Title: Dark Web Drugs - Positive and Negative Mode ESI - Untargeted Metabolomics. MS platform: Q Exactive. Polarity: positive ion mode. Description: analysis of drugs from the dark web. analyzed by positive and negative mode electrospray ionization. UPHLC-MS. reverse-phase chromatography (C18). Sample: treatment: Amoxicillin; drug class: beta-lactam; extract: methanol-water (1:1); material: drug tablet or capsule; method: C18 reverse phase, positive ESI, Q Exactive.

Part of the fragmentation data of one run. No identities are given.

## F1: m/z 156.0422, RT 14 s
major [>40%]:
156.0421
moderate [10-40%]:
74.0967, 130.0628
minor [<10%]:
72.9373, 73.9377, 90.9477, 91.9476, 102.9477, 113.9639, 114.9661, 120.0437, 132.9589, 132.9758

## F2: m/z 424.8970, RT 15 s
major [>40%]:
90.9766, 220.9348
moderate [10-40%]:
288.9219

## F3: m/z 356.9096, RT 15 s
major [>40%]:
90.9767, 220.9344
moderate [10-40%]:
288.9216
minor [<10%]:
285.6936

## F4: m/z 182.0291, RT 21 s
major [>40%]:
159.0131
moderate [10-40%]:
116.9658, 130.9820, 144.9974
minor [<10%]:
156.9977

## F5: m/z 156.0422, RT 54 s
major [>40%]:
156.0420
moderate [10-40%]:
74.0966, 130.0627
minor [<10%]:
51.0006, 68.0663, 72.9373, 90.9481, 96.9377, 113.9638, 114.9647, 131.9741, 132.9768

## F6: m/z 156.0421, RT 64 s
major [>40%]:
156.0420
moderate [10-40%]:
74.0966, 130.0625
minor [<10%]:
72.9374, 73.9378, 90.9477, 113.9637, 114.9652, 131.9740

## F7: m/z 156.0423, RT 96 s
major [>40%]:
156.0421
moderate [10-40%]:
74.0966, 130.0631
minor [<10%]:
72.9373, 73.9074, 73.9377, 83.1088, 90.9474, 91.9481, 113.9635, 114.9657, 131.9744, 132.9580, 132.9760, 141.9590

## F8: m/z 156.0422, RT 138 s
major [>40%]:
156.0420
moderate [10-40%]:
74.0968, 130.0627
minor [<10%]:
72.9374, 73.9381, 76.0163, 90.9474, 113.9633, 114.9659, 115.9641, 128.0516, 131.9737, 132.9763, 138.9550

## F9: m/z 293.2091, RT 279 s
major [>40%]:
293.2087
moderate [10-40%]:
247.1220, 265.1318
minor [<10%]:
111.8706, 186.2417

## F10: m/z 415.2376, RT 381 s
major [>40%]:
119.0854
moderate [10-40%]:
313.2051, 331.2142

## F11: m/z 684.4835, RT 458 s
major [>40%]:
119.0854
moderate [10-40%]:
91.9044
minor [<10%]:
285.8701, 351.9042, 465.2112, 550.1291, 558.8816

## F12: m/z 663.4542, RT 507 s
major [>40%]:
383.1393, 439.2037, 495.2648, 551.3290
moderate [10-40%]:
57.0704, 327.0783, 607.3906
minor [<10%]:
52.0814, 62.9307, 172.9204

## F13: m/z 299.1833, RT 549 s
major [>40%]:
299.1830
moderate [10-40%]:
91.9044
minor [<10%]:
88.0533

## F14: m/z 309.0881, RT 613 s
major [>40%]:
268.0616
moderate [10-40%]:
90.9767, 227.0351, 228.0191, 229.0143
minor [<10%]:
309.0878

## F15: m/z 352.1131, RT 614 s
major [>40%]:
270.0599
moderate [10-40%]:
90.9767, 311.0870
minor [<10%]:
80.9480, 158.9638, 229.0331, 231.0131

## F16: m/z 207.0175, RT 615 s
major [>40%]:
115.9639
moderate [10-40%]:
133.9745, 184.0013
minor [<10%]:
116.9717, 156.9905, 165.9908

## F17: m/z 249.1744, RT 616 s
major [>40%]:
84.9598, 124.0868, 125.0905, 192.9105
moderate [10-40%]:
57.9352, 126.0941, 174.9000, 182.8881, 199.8914, 210.9215, 217.9019, 220.9054, 226.8783, 238.9158, 244.8889
minor [<10%]:
102.9702, 198.8829, 204.8730
